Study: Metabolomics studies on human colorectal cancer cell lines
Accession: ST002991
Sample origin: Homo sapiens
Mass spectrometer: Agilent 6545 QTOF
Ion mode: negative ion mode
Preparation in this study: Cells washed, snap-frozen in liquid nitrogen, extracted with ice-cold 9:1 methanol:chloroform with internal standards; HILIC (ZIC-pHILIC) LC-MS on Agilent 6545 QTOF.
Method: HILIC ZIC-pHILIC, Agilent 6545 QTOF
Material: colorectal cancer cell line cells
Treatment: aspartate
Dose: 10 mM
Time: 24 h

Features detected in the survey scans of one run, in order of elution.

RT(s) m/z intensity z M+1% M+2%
815 81.046 2.5e3 - - -
815 188.093 2.2e3 - - -
815 313.952 3.4e3 - - -
815 353.101 2.4e3 - - -
817 174.971 3.0e3 - - -
817 132.938 2.8e3 - - -
817 544.992 2.3e3 - - -
817 96.960 2.0e3 - - -
817 418.100 3.0e3 - - -
818 292.892 3.3e3 - - -
818 295.003 2.1e3 - - -
818 234.954 2.0e3 - - -
819 235.972 3.0e3 - - -
819 311.188 2.6e3 - - -
819 494.995 2.8e3 - - -
819 189.076 2.2e3 - - -
820 111.001 3.0e3 - - -
820 208.935 2.6e3 - - -
821 444.996 3.2e3 - - -
821 223.170 2.8e3 - - -
822 300.040 3.0e3 - - -
823 156.950 2.2e3 - - -
826 603.989 2.4e3 - - -
826 292.912 2.3e3 - - -
827 154.059 2.2e3 - - -
827 352.098 8.3e3 - - -
827 166.070 4.9e3 - - -
827 173.082 3.4e3 - - -
827 418.098 3.0e3 - - -
827 139.999 2.0e3 - - -
828 292.890 3.2e3 - - -
828 544.992 2.0e3 - - -
829 331.000 2.5e3 - - -
829 174.971 2.9e3 - - -
829 189.076 2.2e3 - - -
829 358.879 2.0e3 - - -
830 325.205 2.5e3 - - -
831 258.940 3.7e3 - - -
831 344.999 3.2e3 - - -
831 444.996 2.9e3 - - -
